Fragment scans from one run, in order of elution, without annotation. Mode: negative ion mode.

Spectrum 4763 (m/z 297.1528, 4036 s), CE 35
170.0033 8
183.0046 100
184.1083 9
197.1002 3
198.1309 16
198.9273 3
212.1325 4
223.1616 3
228.8692 4
233.0335 4
235.2908 4
243.1635 4
253.3007 21
254.1512 3
268.7565 3
279.1609 20
281.1375 5
281.9615 3

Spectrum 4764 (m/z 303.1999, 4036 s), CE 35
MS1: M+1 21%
285.2499 100
287.2651 5

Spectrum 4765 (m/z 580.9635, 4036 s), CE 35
219.0051 31
234.1059 37
281.1533 57
318.2319 72
381.1761 82
395.2086 33
441.2075 49
480.3606 31
513.5867 100
522.3930 43
523.4548 48
526.0776 39
535.4276 38
536.9071 45
544.9918 38
545.9255 31
561.2542 65
562.9011 60

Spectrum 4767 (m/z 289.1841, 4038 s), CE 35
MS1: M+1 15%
271.1472 100

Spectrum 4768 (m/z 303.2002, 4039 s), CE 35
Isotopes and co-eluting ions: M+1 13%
241.1534 2
259.0498 2
285.2838 100
287.1789 2

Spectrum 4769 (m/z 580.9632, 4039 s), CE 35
225.1313 25
280.8624 93
330.9576 54
381.1979 70
424.0494 23
469.0598 48
484.4433 24
485.5577 22
491.1647 43
517.1752 44
534.0478 29
534.8569 100
537.3088 52
544.3798 64
554.3641 21
559.0941 99
562.0964 46
563.0304 77

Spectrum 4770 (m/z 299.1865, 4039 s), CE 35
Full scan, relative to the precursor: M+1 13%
137.0776 3
211.0027 4
213.1286 2
219.2077 4
239.2727 5
241.1895 3
253.2130 11
255.2038 26
261.8877 3
263.1931 22
278.9753 4
281.2678 100
283.0885 15

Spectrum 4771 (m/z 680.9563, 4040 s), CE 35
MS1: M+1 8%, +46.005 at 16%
306.2830 56
331.1693 34
364.3194 29
438.2026 50
459.7605 43
480.8698 27
525.2762 78
560.6934 80
563.4066 38
565.1686 40
594.1718 61
597.0939 86
613.4916 70
621.5961 50
634.0000 42
636.8350 55
643.1989 100
657.4903 29

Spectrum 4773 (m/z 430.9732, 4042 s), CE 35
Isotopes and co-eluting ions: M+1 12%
169.0272 100
280.9735 89
290.1281 28
345.4031 35
351.2366 69
363.2657 19
373.0486 38
384.3646 42
385.2781 42
386.1243 16
386.7685 27
392.0799 47
394.0797 72
401.6685 35
411.2581 44
412.3844 40
413.3792 64
415.3716 56

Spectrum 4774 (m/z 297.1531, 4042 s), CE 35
137.1628 3
177.0953 2
184.9170 8
208.9601 3
213.2276 4
225.2280 7
237.2789 67
253.1009 15
255.2357 44
263.1685 42
271.2715 5
281.2964 100
283.1997 23

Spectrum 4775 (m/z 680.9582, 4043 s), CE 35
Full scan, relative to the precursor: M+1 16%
255.2608 32
280.8613 49
319.2537 18
331.0369 100
356.2380 21
380.8203 38
431.0237 20
485.5846 20
555.2501 44
608.0757 31
634.8580 92
636.9745 27
637.6498 28
650.7987 18
661.0897 86
663.4825 72
665.3245 21
672.1495 25

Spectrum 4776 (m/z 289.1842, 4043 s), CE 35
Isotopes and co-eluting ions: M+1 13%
271.2253 100
273.2812 4

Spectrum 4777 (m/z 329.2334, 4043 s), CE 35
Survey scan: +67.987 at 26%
165.1692 3
169.2106 4
171.1778 12
175.1558 5
181.0663 5
199.0430 17
211.2245 11
241.2644 3
269.2231 5
271.0618 5
275.1838 11
282.9718 7
285.2010 29
286.1695 5
293.1697 25
308.9846 3
311.2376 100
313.1806 6

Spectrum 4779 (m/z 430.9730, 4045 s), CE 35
129.9324 23
168.9750 49
231.1696 20
257.1775 21
271.2685 11
281.2568 82
289.2887 12
371.3275 38
372.4368 11
384.2013 11
385.1980 100
389.2230 21
394.2711 22
399.0988 9
403.3658 13
404.1981 19
412.4686 48
413.2955 52

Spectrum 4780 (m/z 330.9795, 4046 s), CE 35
141.0711 14
158.0877 21
190.1799 14
202.1944 11
212.1949 18
235.0512 39
259.1122 17
269.3261 19
271.1129 39
273.2150 24
276.0481 12
284.9131 44
294.0305 19
295.3024 51
297.1312 11
298.8846 12
312.2157 100
315.3471 25

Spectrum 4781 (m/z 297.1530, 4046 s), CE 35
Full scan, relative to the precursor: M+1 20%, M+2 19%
86.9539 2
137.0946 2
154.8568 3
184.9928 7
185.8439 2
211.1484 2
219.0930 3
225.0595 3
237.2722 52
253.2080 24
255.2827 27
263.0994 31
263.7287 2
278.9422 4
281.3058 100
282.9727 13

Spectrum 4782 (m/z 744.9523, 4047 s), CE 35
279.3046 7
280.1144 5
391.9833 2
414.3700 4
507.2744 44
508.3267 76
509.4014 14
616.9219 3
676.9466 8
680.9367 100
706.7536 4
712.3565 3
724.6746 5
726.5795 3
727.3191 4

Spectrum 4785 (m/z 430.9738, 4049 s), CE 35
168.9901 35
189.2048 16
209.1583 17
281.1649 26
325.2997 25
331.0051 15
353.4152 16
360.7815 23
384.3245 76
385.2415 42
386.0517 36
387.2175 100
392.3242 16
394.1838 29
395.1228 34
412.2289 48
413.2754 90
413.9544 18

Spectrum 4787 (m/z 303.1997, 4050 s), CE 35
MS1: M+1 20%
285.1915 100

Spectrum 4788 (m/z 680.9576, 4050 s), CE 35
219.0690 83
305.9071 45
389.3715 25
454.8821 24
469.0438 54
581.0117 36
612.7042 37
617.1672 20
621.4324 36
635.0043 100
637.2981 24
639.9369 29
642.1035 44
649.9702 26
652.9017 51
660.1269 59
660.8323 86
663.3055 28

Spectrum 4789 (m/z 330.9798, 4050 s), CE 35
136.9900 3
194.0374 3
197.0085 2
200.2062 2
231.2023 3
232.0725 2
234.9051 4
271.2907 8
285.1469 6
286.1097 4
287.1674 6
295.3521 5
312.3793 12
313.3478 100
314.2675 3
315.1353 3

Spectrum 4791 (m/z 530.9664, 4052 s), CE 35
218.9278 33
280.8985 100
331.0284 40
359.2462 26
382.0364 11
396.9091 12
434.2763 12
438.7179 13
446.8499 10
467.7980 15
468.6836 16
470.2982 13
493.8455 11
494.8311 33
509.3066 24
512.2809 20
513.5017 19
515.6518 10

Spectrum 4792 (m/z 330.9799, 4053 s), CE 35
143.1120 3
199.8941 4
202.0837 3
217.0245 3
227.1095 3
235.0175 6
243.2747 2
253.2853 3
267.2435 4
269.2278 3
285.0801 6
286.2269 5
294.2070 9
295.2570 6
311.2998 3
312.1982 6
313.2713 100
315.2563 3

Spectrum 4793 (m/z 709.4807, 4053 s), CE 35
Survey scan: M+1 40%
279.2401 100
429.4307 2
442.1196 7
447.5273 3
448.3926 4
450.3090 3
454.3675 6
458.7365 2
588.4691 5
614.4538 9
617.4037 10
626.1404 4
630.4817 5
650.2700 6
663.8127 4
690.8204 3
695.4507 5

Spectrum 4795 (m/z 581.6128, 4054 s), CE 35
281.2562 73
319.3884 65
331.1201 80
380.9984 47
397.2853 35
416.9095 51
485.4952 56
501.3416 48
508.3091 46
518.4760 36
535.1935 46
537.4182 65
549.4977 50
551.0761 50
561.3694 86
562.5098 85
563.4843 100
572.7946 47

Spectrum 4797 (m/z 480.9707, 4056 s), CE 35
168.9005 81
218.9201 55
241.9780 30
281.1447 79
282.0772 18
296.3510 17
318.9279 15
325.0598 68
330.9989 100
413.1223 23
434.2956 59
435.2498 66
437.3206 42
445.2091 21
459.1396 25
462.3965 65
463.3254 36
464.4861 16

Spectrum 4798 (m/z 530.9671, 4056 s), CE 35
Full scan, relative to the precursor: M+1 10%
269.1247 28
280.9679 73
298.0815 50
331.1599 63
340.2537 40
381.0251 73
401.2032 24
433.6973 28
434.8372 34
443.3591 54
465.0723 35
471.9611 100
484.3577 33
485.4219 48
486.1923 24
487.5873 28
512.9263 97
513.6708 44

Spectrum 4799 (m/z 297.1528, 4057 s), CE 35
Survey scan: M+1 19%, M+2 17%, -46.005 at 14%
141.0121 3
169.8481 7
183.0751 100
183.9657 15
196.9826 4
198.1258 12
211.1494 2
212.1724 3
224.7611 3
226.9984 3
233.2093 7
235.1929 9
250.9455 15
253.1783 18
269.0267 8
279.2938 19
281.0130 24
287.9661 2

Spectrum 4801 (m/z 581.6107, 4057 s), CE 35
280.9680 100
329.9509 21
365.1802 22
476.2032 34
476.8505 23
486.2230 15
501.4051 28
507.0622 16
508.4063 17
522.6395 16
535.4015 15
536.2302 31
537.3430 71
538.3818 30
541.1258 17
561.1437 66
562.8329 21
564.2914 20

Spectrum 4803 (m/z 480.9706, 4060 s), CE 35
169.1215 52
219.0704 44
234.1120 30
269.1466 21
270.2778 27
281.1300 100
326.1838 24
331.1932 63
333.0165 28
409.2464 20
413.2701 29
434.9969 77
436.4753 31
451.3161 30
460.0062 28
460.8551 22
462.3788 23
463.5210 57

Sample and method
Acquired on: LTQ-FT (Thermo Fisher Scientific)
This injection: blank or medium control
Dataset: LC-MS analysis of parsley
Accession: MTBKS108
